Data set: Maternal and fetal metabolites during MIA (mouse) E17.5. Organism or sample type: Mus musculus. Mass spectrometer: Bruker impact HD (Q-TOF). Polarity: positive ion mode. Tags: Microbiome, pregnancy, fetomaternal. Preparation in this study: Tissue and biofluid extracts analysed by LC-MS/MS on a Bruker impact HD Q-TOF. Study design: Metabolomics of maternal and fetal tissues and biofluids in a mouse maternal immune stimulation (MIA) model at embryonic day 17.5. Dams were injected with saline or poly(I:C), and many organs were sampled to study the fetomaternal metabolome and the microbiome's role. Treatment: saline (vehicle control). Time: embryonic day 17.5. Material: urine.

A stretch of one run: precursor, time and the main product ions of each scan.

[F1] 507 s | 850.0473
230.9333 [0.05]
243.9406 [0.05]
245.9387 [0.09]
246.9225 [0.09]
341.2455 [0.04]
348.9703 [0.05]
425.2028 [0.04]
470.9658 [0.04]
543.9620 [0.05]
563.9696 [0.05]
574.8046 [0.05]
675.9703 [0.08]
694.0030 [0.09]
802.6458 [0.05]
808.0020 [1.00]
809.0125 [0.17]
809.9996 [0.05]
850.0508 [0.25]

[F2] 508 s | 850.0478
120.0822 [0.10]
173.9852 [0.06]
269.9401 [0.07]
311.7628 [0.07]
421.9915 [0.09]
451.9496 [0.06]
505.2536 [0.06]
543.9523 [0.07]
583.9830 [0.07]
635.9514 [0.12]
675.9790 [0.23]
676.9897 [0.15]
695.9836 [0.10]
807.8151 [0.08]
807.9041 [0.11]
807.9961 [1.00]
809.0040 [0.29]
850.0545 [0.57]

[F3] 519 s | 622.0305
210.9216 [0.05]
247.9261 [0.08]
272.9267 [0.06]
281.9460 [0.06]
289.9450 [0.06]
379.9261 [0.06]
393.9611 [0.12]
435.8280 [0.05]
436.9927 [0.06]
482.8124 [0.08]
540.0075 [0.11]
548.8339 [0.06]
576.8613 [0.05]
580.9409 [0.06]
603.7704 [0.05]
619.3782 [0.06]
620.3739 [0.07]
622.0295 [1.00]

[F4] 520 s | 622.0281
124.0116 [0.04]
245.9310 [0.05]
247.9244 [0.04]
263.9495 [0.04]
274.9395 [0.04]
276.8616 [0.05]
292.9244 [0.05]
333.9455 [0.07]
360.0153 [0.04]
393.9905 [0.04]
426.8580 [0.04]
517.4308 [0.04]
558.0145 [0.05]
569.5636 [0.05]
573.3498 [0.05]
619.3670 [0.14]
619.4354 [0.04]
622.0264 [1.00]

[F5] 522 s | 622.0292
90.9757 [0.10]
218.9256 [0.09]
247.9270 [0.09]
268.9248 [0.09]
331.9545 [0.10]
360.8437 [0.09]
374.9801 [0.08]
382.8425 [0.08]
403.3015 [0.11]
417.9471 [0.08]
419.1920 [0.08]
438.7282 [0.09]
525.0726 [0.10]
540.0097 [0.20]
559.0061 [0.14]
567.5103 [0.10]
571.9974 [0.11]
622.0248 [1.00]

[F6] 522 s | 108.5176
87.0035 [0.97]
95.0114 [0.28]
96.0069 [1.00]

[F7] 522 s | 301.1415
123.1160 [0.44]
171.0070 [0.75]
189.0174 [0.46]
192.8918 [0.56]
228.9343 [0.38]
232.8880 [0.48]
236.8947 [0.38]
253.9055 [0.42]
255.2295 [0.58]
266.9171 [0.67]
270.9521 [0.52]
276.9159 [0.44]
276.9815 [0.56]
277.0133 [0.73]
279.9711 [0.48]
282.2162 [0.38]
293.8471 [0.52]
297.0724 [1.00]

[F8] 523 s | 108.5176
97.0048 [0.40]
98.0146 [1.00]
102.9569 [0.29]
104.0158 [0.38]
106.0078 [0.26]

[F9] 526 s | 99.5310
87.0048 [0.34]
88.0219 [0.12]
89.0024 [0.13]
91.0067 [0.11]
96.0091 [0.36]
97.0090 [1.00]

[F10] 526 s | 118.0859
94.9364 [0.03]
118.0874 [1.00]

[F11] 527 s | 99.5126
78.0028 [0.15]
78.9086 [0.22]
87.0042 [0.30]
88.0051 [0.74]
89.0031 [0.12]
94.8564 [0.07]
96.0098 [1.00]
97.0123 [0.36]

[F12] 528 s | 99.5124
87.0053 [0.41]
88.0034 [0.19]
88.0245 [0.16]
90.9522 [0.10]
92.9403 [0.15]
94.9405 [0.11]
96.0093 [0.75]
97.0082 [1.00]
97.0283 [0.15]
98.0072 [0.19]

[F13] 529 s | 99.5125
87.9765 [0.24]
88.0068 [0.47]
88.0234 [0.55]
89.0058 [0.19]
94.9431 [0.18]
96.0093 [0.86]
97.0107 [1.00]
97.9995 [0.26]
98.0102 [0.25]

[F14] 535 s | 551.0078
101.0885 [0.21]
115.9645 [0.41]
133.9753 [0.48]
157.0465 [0.22]
291.0165 [0.31]
472.9946 [0.22]
489.7778 [0.24]
520.0091 [0.31]
526.5095 [0.32]
526.9908 [0.31]
527.5048 [0.39]
527.9890 [1.00]
528.4980 [0.32]
536.9977 [0.97]
537.5042 [0.27]
538.0025 [0.47]
538.4990 [0.56]
539.5068 [0.39]

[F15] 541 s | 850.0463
140.9585 [0.03]
171.9889 [0.04]
185.9535 [0.03]
245.9402 [0.04]
267.9951 [0.07]
359.9514 [0.04]
483.8339 [0.04]
521.1837 [0.04]
534.3020 [0.04]
635.9675 [0.06]
655.9721 [0.04]
675.9777 [0.17]
676.9911 [0.05]
693.9744 [0.04]
808.0042 [1.00]
809.0038 [0.22]
819.3477 [0.04]
850.0499 [0.32]

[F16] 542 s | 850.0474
99.1377 [0.05]
175.9900 [0.05]
227.9288 [0.05]
295.9423 [0.04]
299.9217 [0.04]
307.9862 [0.04]
328.9675 [0.03]
431.7202 [0.04]
460.9973 [0.04]
484.7047 [0.04]
504.3326 [0.04]
583.9701 [0.05]
675.9828 [0.07]
788.3737 [0.06]
808.0033 [1.00]
809.0073 [0.17]
810.0051 [0.07]
850.0458 [0.47]

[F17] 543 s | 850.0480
115.9651 [0.04]
183.9569 [0.05]
236.9526 [0.04]
267.0150 [0.06]
287.9237 [0.04]
320.9167 [0.06]
359.9413 [0.04]
384.9187 [0.04]
427.2268 [0.05]
471.9507 [0.04]
655.9854 [0.05]
675.9825 [0.12]
807.7840 [0.05]
807.9294 [0.08]
808.0007 [1.00]
809.0011 [0.12]
810.0059 [0.06]
850.0369 [0.34]

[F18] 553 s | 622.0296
175.9065 [0.06]
248.9191 [0.08]
333.7630 [0.07]
334.7553 [0.07]
349.9616 [0.06]
454.0197 [0.07]
475.8442 [0.06]
479.7607 [0.06]
502.7640 [0.09]
511.8714 [0.09]
540.0046 [0.17]
548.7682 [0.07]
565.7695 [0.08]
570.8618 [0.07]
583.0079 [0.06]
603.0481 [0.07]
619.4584 [0.09]
622.0284 [1.00]

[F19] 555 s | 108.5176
86.0213 [0.53]
87.0033 [1.00]
97.9118 [0.44]
97.9716 [0.16]
98.0138 [0.48]
104.0363 [0.29]
106.0129 [0.29]

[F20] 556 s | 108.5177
77.9940 [0.58]
88.0039 [0.69]
97.0123 [0.65]
98.0163 [1.00]
98.9517 [0.40]
104.0172 [0.56]
106.0151 [0.52]

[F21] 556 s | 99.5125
77.9490 [0.08]
87.0053 [0.12]
90.9516 [0.10]
96.0088 [0.11]
97.0094 [1.00]
98.0090 [0.23]

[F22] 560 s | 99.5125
79.0011 [0.13]
84.9464 [0.12]
87.0035 [0.36]
88.0054 [0.64]
88.0242 [0.26]
88.9997 [0.13]
95.9953 [0.14]
96.0107 [0.28]
97.0107 [1.00]
97.0837 [0.14]
98.0089 [0.23]

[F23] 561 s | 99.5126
79.0013 [0.15]
80.0154 [0.14]
82.0687 [0.18]
87.0040 [0.43]
88.0037 [0.32]
96.0109 [0.50]
97.0099 [1.00]
98.0067 [0.31]

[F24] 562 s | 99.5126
79.0173 [0.07]
87.0001 [0.17]
88.0039 [0.67]
88.0222 [0.16]
89.0020 [0.21]
92.9475 [0.14]
96.0093 [0.34]
97.0109 [1.00]
98.0078 [0.32]

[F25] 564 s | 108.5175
87.0025 [1.00]
89.0082 [0.60]
95.0100 [0.20]
96.0104 [0.45]
100.0824 [0.17]
105.0444 [0.20]

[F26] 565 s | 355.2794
75.0282 [0.07]
78.8730 [0.09]
101.0444 [0.06]
113.0772 [0.06]
138.0990 [0.08]
153.1638 [0.07]
153.9398 [0.07]
160.9157 [0.06]
169.1559 [0.09]
250.9184 [0.08]
251.8985 [0.07]
314.2887 [0.08]
319.8403 [0.09]
328.8829 [0.08]
332.2876 [0.07]
338.3728 [0.06]
353.1946 [0.07]
355.2813 [1.00]

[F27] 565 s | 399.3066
117.9596 [0.06]
165.1187 [0.06]
208.9738 [0.05]
250.8690 [0.05]
252.8406 [0.05]
286.9178 [0.08]
333.8102 [0.08]
334.7998 [0.06]
337.1054 [0.05]
339.1864 [0.06]
351.8394 [0.06]
360.3214 [0.05]
372.6962 [0.07]
374.8524 [0.05]
377.3661 [0.07]
381.2074 [0.12]
397.2819 [0.05]
399.3061 [1.00]

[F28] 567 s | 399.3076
109.1009 [0.06]
119.0872 [0.07]
173.0224 [0.05]
242.9190 [0.05]
243.8398 [0.07]
278.9627 [0.05]
302.8204 [0.05]
328.8257 [0.05]
330.9786 [0.05]
333.8277 [0.05]
335.8239 [0.05]
336.9062 [0.11]
360.7876 [0.05]
375.9440 [0.06]
377.3170 [0.06]
397.0910 [0.05]
397.1830 [0.05]
399.3085 [1.00]

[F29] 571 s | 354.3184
86.1006 [0.22]
92.9521 [0.36]
117.0696 [0.26]
156.1371 [0.34]
159.9713 [0.26]
195.1413 [0.27]
214.9095 [0.24]
253.2854 [0.28]
275.9484 [0.39]
280.8914 [0.26]
303.2572 [0.23]
308.9300 [0.22]
328.9187 [0.28]
331.3084 [1.00]
332.3087 [0.81]
348.9139 [0.41]
349.3184 [0.29]
351.8390 [0.23]

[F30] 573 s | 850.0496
221.9485 [0.04]
227.9341 [0.05]
245.9439 [0.05]
254.9485 [0.04]
329.9515 [0.04]
359.9344 [0.05]
451.9532 [0.06]
471.9606 [0.05]
529.8118 [0.07]
543.9671 [0.06]
564.9735 [0.06]
675.9651 [0.09]
676.2578 [0.05]
694.0062 [0.05]
808.0005 [1.00]
809.0052 [0.12]
810.0114 [0.06]
850.0450 [0.40]

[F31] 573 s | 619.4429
195.0045 [0.05]
244.9293 [0.06]
249.0639 [0.04]
333.9474 [0.04]
372.0640 [0.04]
451.5161 [0.04]
455.3159 [0.05]
463.1458 [0.06]
489.2030 [0.04]
505.7122 [0.04]
532.8038 [0.05]
540.0097 [0.14]
553.2717 [0.04]
557.3622 [0.04]
563.7570 [0.06]
574.1149 [0.05]
616.4832 [0.04]
619.4398 [1.00]

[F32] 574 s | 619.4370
191.9296 [0.07]
229.9492 [0.08]
233.9621 [0.08]
356.7858 [0.06]
373.9630 [0.08]
378.8075 [0.06]
438.7913 [0.06]
451.6943 [0.07]
455.9855 [0.07]
506.6148 [0.07]
509.8185 [0.06]
519.6525 [0.06]
527.3533 [0.06]
554.0083 [0.06]
560.8680 [0.07]
570.6984 [0.07]
579.5198 [0.07]
619.4396 [1.00]

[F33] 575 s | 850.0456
190.9540 [0.04]
215.9689 [0.05]
238.9523 [0.07]
358.7728 [0.05]
385.8998 [0.05]
413.7810 [0.05]
505.5395 [0.06]
563.9750 [0.09]
583.9573 [0.05]
626.4709 [0.04]
636.0031 [0.05]
676.0158 [0.07]
676.9767 [0.06]
807.8732 [0.09]
808.0018 [1.00]
809.0120 [0.17]
847.3121 [0.05]
850.0441 [0.37]

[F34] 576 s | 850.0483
126.9792 [0.05]
247.9331 [0.07]
299.9300 [0.05]
319.9299 [0.04]
328.9638 [0.08]
348.9274 [0.05]
419.0388 [0.06]
431.9473 [0.05]
456.8757 [0.05]
543.9734 [0.09]
563.9716 [0.05]
627.7343 [0.04]
675.9869 [0.21]
742.5995 [0.06]
772.1282 [0.05]
808.0012 [1.00]
809.0040 [0.24]
850.0557 [0.37]

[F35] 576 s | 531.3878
222.0092 [0.05]
222.1595 [0.03]
231.1265 [0.05]
337.2504 [0.05]
354.8700 [0.03]
364.8114 [0.05]
382.7567 [0.03]
394.7404 [0.04]
399.7274 [0.04]
441.7606 [0.04]
446.8034 [0.05]
462.8318 [0.04]
464.8096 [0.05]
473.4796 [0.05]
519.5073 [0.07]
521.0450 [0.04]
529.8286 [0.04]
531.3868 [1.00]

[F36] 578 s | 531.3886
110.0187 [0.07]
180.9297 [0.08]
193.0909 [0.08]
222.9959 [0.08]
233.1823 [0.11]
288.8643 [0.06]
346.2263 [0.09]
351.9805 [0.12]
354.9316 [0.08]
371.7683 [0.08]
397.8232 [0.08]
409.0989 [0.07]
461.7664 [0.09]
467.0360 [0.07]
481.3477 [0.11]
483.8994 [0.07]
508.2628 [0.07]
531.3842 [1.00]

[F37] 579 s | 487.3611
95.0856 [0.14]
206.1046 [0.10]
218.9493 [0.09]
267.0434 [0.15]
302.8036 [0.15]
321.8012 [0.18]
372.7981 [0.15]
375.2112 [0.13]
383.8213 [0.12]
402.0807 [0.10]
402.7463 [0.16]
414.2154 [0.10]
425.8192 [0.09]
428.3127 [0.09]
431.4961 [0.10]
447.2346 [0.11]
453.3068 [0.19]
487.3592 [1.00]

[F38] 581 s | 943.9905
384.9919 [0.05]
427.7064 [0.06]
473.3335 [0.06]
582.2292 [0.06]
600.0818 [0.06]
699.5557 [0.13]
704.8174 [0.07]
755.8504 [0.06]
777.0425 [0.05]
783.6049 [0.09]
815.6300 [0.06]
852.2362 [0.06]
867.3882 [0.05]
881.2792 [0.07]
906.6862 [0.06]
940.6284 [0.08]
941.6431 [0.06]
943.9968 [1.00]

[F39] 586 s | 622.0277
168.8973 [0.05]
170.9572 [0.05]
183.9831 [0.05]
324.9879 [0.05]
415.9699 [0.06]
457.0027 [0.08]
477.5493 [0.07]
540.8512 [0.05]
558.6257 [0.06]
560.8318 [0.05]
575.2153 [0.05]
576.8099 [0.05]
602.0165 [0.05]
608.8251 [0.06]
619.3643 [0.11]
619.5674 [0.07]
620.3603 [0.08]
622.0298 [1.00]

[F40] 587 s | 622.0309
199.8945 [0.08]
212.9200 [0.08]
245.9373 [0.06]
246.9174 [0.07]
269.9447 [0.08]
290.9303 [0.06]
325.2412 [0.06]
341.1780 [0.08]
381.7622 [0.07]
391.9680 [0.07]
393.9652 [0.09]
477.9905 [0.09]
480.7473 [0.09]
500.5672 [0.08]
528.5040 [0.06]
539.2914 [0.06]
619.3723 [0.17]
622.0292 [1.00]

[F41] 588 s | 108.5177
87.0048 [1.00]
88.0042 [0.17]
90.9476 [0.14]
96.0020 [0.19]
97.0104 [0.30]
98.0145 [0.89]
99.9489 [0.19]

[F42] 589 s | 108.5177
78.0099 [0.16]
86.0046 [0.21]
87.0052 [0.66]
96.0061 [0.30]
98.0153 [1.00]
99.0132 [0.28]
99.9991 [0.19]

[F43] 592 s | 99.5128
79.0016 [0.14]
79.0164 [0.07]
87.0055 [0.43]
88.0068 [0.42]
90.9474 [0.17]
97.0113 [1.00]

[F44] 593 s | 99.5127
74.9359 [0.05]
78.9996 [0.07]
88.0048 [0.36]
88.0224 [0.07]
89.9514 [0.05]
90.9477 [0.08]
96.0066 [0.06]
97.0102 [1.00]
98.0083 [0.13]

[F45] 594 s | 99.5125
87.0034 [0.12]
88.0047 [0.24]
90.0134 [0.05]
92.9466 [0.03]
97.0098 [1.00]
97.0302 [0.06]
98.0075 [0.11]

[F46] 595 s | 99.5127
80.9989 [0.13]
87.0029 [0.39]
88.0046 [0.27]
88.0269 [0.11]
96.0093 [0.27]
97.0101 [1.00]
97.0282 [0.14]

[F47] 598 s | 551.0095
95.0102 [0.20]
133.9697 [0.30]
162.9072 [0.15]
225.1508 [0.15]
341.1376 [0.15]
441.7710 [0.16]
474.2090 [0.15]
499.1983 [0.18]
501.2019 [0.18]
527.4992 [0.16]
527.9902 [0.37]
528.9943 [0.27]
529.4858 [0.15]
532.2940 [0.17]
536.9979 [1.00]
538.0000 [0.28]
539.5153 [0.25]
545.9616 [0.18]

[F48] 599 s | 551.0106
95.0114 [0.37]
133.9728 [0.21]
178.9831 [0.14]
326.7821 [0.14]
347.1743 [0.16]
473.8523 [0.22]
513.7582 [0.17]
514.7097 [0.15]
526.4995 [0.21]
526.9945 [0.36]
527.9987 [0.95]
528.9961 [0.14]
536.9998 [1.00]
537.4974 [0.44]
538.0025 [0.39]
538.4927 [0.16]
539.4970 [0.68]
548.5024 [0.40]

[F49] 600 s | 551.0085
95.0149 [0.12]
115.9606 [0.13]
133.9752 [0.21]
166.9550 [0.18]
321.9262 [0.22]
425.9727 [0.13]
431.9528 [0.17]
466.6805 [0.16]
527.0007 [0.23]
527.9927 [1.00]
528.4887 [0.19]
528.9894 [0.18]
529.2258 [0.17]
529.4981 [0.16]
537.0003 [0.30]
538.5121 [0.20]
539.4637 [0.14]
548.5120 [0.12]

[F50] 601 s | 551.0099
95.0099 [0.24]
133.9732 [0.19]
216.9404 [0.12]
301.8697 [0.14]
370.9951 [0.15]
395.4872 [0.14]
462.9927 [0.14]
521.2613 [0.16]
526.4943 [0.29]
526.9958 [0.17]
527.9934 [1.00]
528.4907 [0.47]
528.9880 [0.15]
537.0020 [0.59]
537.4973 [0.44]
537.9831 [0.15]
539.4978 [0.14]
541.0045 [0.13]

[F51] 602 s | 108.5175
86.0055 [0.71]
96.0098 [1.00]
97.0092 [0.59]
98.0073 [0.71]
107.0025 [0.35]

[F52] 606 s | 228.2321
97.1016 [0.06]
115.9535 [0.04]
117.9793 [0.06]
136.9747 [0.04]
139.9837 [0.06]
141.9848 [0.05]
142.9879 [0.05]
147.9498 [0.09]
151.1176 [0.04]
163.9615 [0.12]
186.9611 [0.09]
194.1236 [0.04]
203.9317 [0.07]
204.0271 [0.05]
204.9594 [0.04]
205.1219 [0.06]
210.9293 [0.09]
228.2297 [1.00]

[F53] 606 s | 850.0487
206.9808 [0.04]
245.9326 [0.04]
329.9763 [0.04]
359.9358 [0.06]
471.9592 [0.05]
543.9651 [0.07]
563.9689 [0.04]
583.9650 [0.05]
675.9888 [0.06]
676.9777 [0.04]
710.5800 [0.04]
783.0370 [0.04]
805.5989 [0.04]
807.5309 [0.05]
807.9984 [1.00]
809.0056 [0.26]
809.9926 [0.04]
850.0527 [0.55]

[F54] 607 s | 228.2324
84.0801 [0.04]
97.1048 [0.07]
116.9750 [0.09]
118.9500 [0.07]
121.9715 [0.05]
128.9519 [0.04]
143.9547 [0.07]
145.9536 [0.15]
163.9614 [0.05]
181.9788 [0.08]
186.9882 [0.08]
203.0574 [0.05]
203.8292 [0.03]
211.9273 [0.05]
221.9011 [0.05]
228.2331 [1.00]

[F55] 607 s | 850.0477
208.9273 [0.03]
212.9178 [0.06]
228.9123 [0.04]
234.9620 [0.04]
299.9371 [0.03]
362.9320 [0.03]
460.1291 [0.03]
543.9702 [0.04]
563.9644 [0.04]
592.0311 [0.03]
675.8949 [0.03]
675.9971 [0.09]
693.9666 [0.04]
807.9127 [0.05]
808.0002 [1.00]
809.0027 [0.11]
810.0075 [0.05]
850.0479 [0.40]

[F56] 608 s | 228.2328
90.9792 [0.04]
115.9653 [0.04]
118.9650 [0.03]
119.9754 [0.07]
127.1098 [0.04]
143.9555 [0.04]
144.9611 [0.08]
157.0096 [0.04]
159.9227 [0.04]
161.9715 [0.03]
163.0019 [0.05]
174.9546 [0.04]
183.9593 [0.05]
185.9878 [0.04]
191.1792 [0.04]
204.9857 [0.06]
211.1096 [0.04]
228.2308 [1.00]

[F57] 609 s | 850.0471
286.0044 [0.04]
328.9576 [0.04]
355.9593 [0.05]
399.2653 [0.04]
441.8447 [0.04]
541.9702 [0.04]
563.9713 [0.05]
675.9823 [0.06]
676.9810 [0.04]
696.9894 [0.05]
724.5736 [0.05]
788.5067 [0.06]
805.5533 [0.04]
807.9211 [0.09]
807.9993 [1.00]
808.9855 [0.15]
810.0038 [0.06]
850.0479 [0.65]

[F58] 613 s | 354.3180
77.0058 [0.30]
102.0371 [0.16]
117.0720 [0.20]
147.0800 [0.10]
176.9502 [0.13]
211.1036 [0.16]
252.8964 [0.11]
269.9146 [0.10]
289.3001 [0.11]
296.8278 [0.10]
308.9003 [0.11]
331.2625 [0.13]
331.3004 [0.77]
332.3008 [0.32]
349.3269 [0.21]
351.8371 [0.12]
352.3458 [0.11]
354.3175 [1.00]

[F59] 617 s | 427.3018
142.9108 [0.06]
159.9086 [0.12]
166.0583 [0.08]
170.1108 [0.08]
173.1229 [0.08]
308.8248 [0.07]
333.8251 [0.08]
346.2018 [0.07]
355.1882 [0.11]
359.8109 [0.11]
361.7758 [0.08]
363.7567 [0.08]
378.7598 [0.10]
382.9456 [0.07]
394.7904 [0.08]
399.8596 [0.07]
425.2323 [0.09]
427.3053 [1.00]

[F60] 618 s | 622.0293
89.0615 [0.07]
117.0957 [0.07]
246.9201 [0.07]
247.0523 [0.07]
274.9360 [0.07]
299.0826 [0.08]
339.9631 [0.07]
372.7627 [0.06]
413.9819 [0.07]
452.9507 [0.06]
475.9893 [0.12]
477.9842 [0.08]
485.3259 [0.06]
540.0199 [0.08]
594.6797 [0.07]
613.4656 [0.06]
619.3709 [0.10]
622.0286 [1.00]

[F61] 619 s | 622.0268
184.8834 [0.06]
211.9122 [0.06]
270.9396 [0.05]
411.9555 [0.06]
413.9981 [0.08]
414.9690 [0.07]
450.7412 [0.09]
475.9321 [0.08]
477.9922 [0.12]
497.1635 [0.06]
541.0123 [0.07]
544.7396 [0.11]
561.5759 [0.07]
585.0094 [0.06]
588.3009 [0.08]
597.7281 [0.07]
620.3927 [0.09]
622.0292 [1.00]

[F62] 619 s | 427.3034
80.9490 [0.11]
82.9424 [0.12]
193.1306 [0.18]
235.8348 [0.15]
246.8557 [0.13]
279.2708 [0.14]
290.8414 [0.11]
345.1637 [0.12]
345.1983 [0.13]
366.8007 [0.12]
381.8422 [0.14]
402.7640 [0.11]
407.7542 [0.13]
410.2790 [0.13]
420.2296 [0.12]
425.2750 [0.24]
425.3630 [0.17]
427.3021 [1.00]

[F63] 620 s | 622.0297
117.0955 [0.10]
199.0954 [0.07]
245.9338 [0.09]
247.9710 [0.09]
274.9362 [0.11]
275.8693 [0.08]
331.9520 [0.10]
332.9447 [0.10]
348.2216 [0.15]
349.9699 [0.07]
381.7446 [0.08]
416.2600 [0.07]
495.7700 [0.08]
539.9988 [0.25]
568.7304 [0.08]
619.3217 [0.12]
619.3786 [0.15]
622.0289 [1.00]

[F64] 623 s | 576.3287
118.1108 [0.14]
119.0842 [1.00]
120.0907 [0.18]
133.0655 [0.11]
145.1004 [0.11]
235.1456 [0.26]
253.1609 [0.13]
263.1327 [0.22]
308.1313 [0.09]
336.7122 [0.09]
351.8879 [0.10]
426.7094 [0.12]
507.6161 [0.10]
515.9386 [0.15]
525.0175 [0.09]
531.2686 [0.71]
550.5136 [0.11]
576.3268 [0.31]

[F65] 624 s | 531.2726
80.9481 [0.07]
119.0850 [1.00]
135.0826 [0.06]
158.8796 [0.06]
165.0959 [0.06]
167.0755 [0.06]
263.1300 [0.17]
264.1285 [0.08]
310.0668 [0.06]
371.1529 [0.09]
389.7349 [0.09]
390.8189 [0.08]
399.1970 [0.07]
400.1498 [0.08]
443.7419 [0.09]
457.5105 [0.06]
485.3033 [0.06]
531.2794 [0.26]

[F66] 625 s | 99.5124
74.9379 [0.07]
79.0170 [0.08]
79.9965 [0.06]
83.0841 [0.08]
87.0037 [0.10]
88.0073 [0.08]
88.0941 [0.09]
89.9510 [0.07]
90.9464 [0.06]
92.9483 [0.12]
96.0023 [0.12]
97.0095 [1.00]
98.0081 [0.30]

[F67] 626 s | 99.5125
74.9391 [0.13]
88.0040 [0.75]
90.0069 [0.16]
96.0087 [0.26]
96.9784 [0.19]
97.0083 [1.00]
97.8816 [0.16]

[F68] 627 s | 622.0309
204.9753 [0.09]
212.9130 [0.07]
250.9090 [0.07]
351.9630 [0.07]
356.4383 [0.10]
388.0396 [0.08]
413.9651 [0.07]
426.3205 [0.08]
533.7104 [0.09]
538.6263 [0.07]
540.0065 [0.10]
542.3959 [0.08]
581.7081 [0.09]
617.5903 [0.08]
619.3639 [0.14]
620.3781 [0.13]
620.4251 [0.08]
622.0324 [1.00]

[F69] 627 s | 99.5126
80.0037 [0.09]
87.0038 [0.23]
88.0068 [0.31]
90.9469 [0.08]
92.9474 [0.06]
97.0096 [1.00]
98.0073 [0.28]

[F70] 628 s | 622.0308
132.9859 [0.06]
146.9674 [0.05]
157.9857 [0.05]
168.9718 [0.06]
233.1799 [0.10]
254.9286 [0.05]
284.8118 [0.05]
299.1615 [0.10]
356.9564 [0.05]
371.9781 [0.05]
516.8005 [0.05]
541.7479 [0.06]
568.0761 [0.06]
597.9991 [0.07]
619.3601 [0.12]
619.4180 [0.09]
620.4562 [0.08]
622.0270 [1.00]

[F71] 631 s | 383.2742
159.0051 [0.11]
176.9567 [0.07]
186.9673 [0.11]
192.8659 [0.11]
233.9028 [0.11]
241.8331 [0.10]
268.8645 [0.13]
304.7945 [0.08]
328.8662 [0.12]
331.1309 [0.08]
335.8626 [0.14]
351.6746 [0.14]
360.2927 [0.07]
375.8126 [0.11]
378.8126 [0.13]
379.8182 [0.08]
381.2986 [0.10]
383.2788 [1.00]

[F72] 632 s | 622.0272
157.0096 [0.08]
184.8843 [0.06]
190.9039 [0.07]
195.0216 [0.07]
206.0032 [0.08]
241.9426 [0.07]
275.0472 [0.07]
367.7188 [0.10]
393.9682 [0.08]
414.9102 [0.06]
473.8939 [0.07]
534.6853 [0.07]
540.0146 [0.31]
566.1417 [0.07]
582.9542 [0.08]
618.9604 [0.10]
619.3644 [0.10]
622.0294 [1.00]

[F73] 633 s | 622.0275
115.0722 [0.06]
204.9722 [0.05]
269.9907 [0.06]
290.9313 [0.07]
329.9588 [0.05]
332.9547 [0.07]
354.9688 [0.06]
396.7603 [0.05]
408.7518 [0.08]
451.9194 [0.06]
455.9932 [0.09]
539.9957 [0.06]
556.6203 [0.06]
567.6299 [0.07]
619.1730 [0.06]
619.3679 [0.13]
620.4164 [0.07]
622.0305 [1.00]

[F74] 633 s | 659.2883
87.0429 [0.10]
220.8613 [0.10]
231.9066 [0.07]
239.0204 [0.09]
285.8065 [0.08]
338.0218 [0.10]
357.9394 [0.07]
381.7707 [0.09]
465.3280 [0.09]
481.7899 [0.08]
482.3636 [0.07]
492.7855 [0.08]
533.2050 [0.09]
551.7266 [0.10]
591.6481 [0.10]
592.2559 [0.07]
595.6405 [0.07]
659.2870 [1.00]
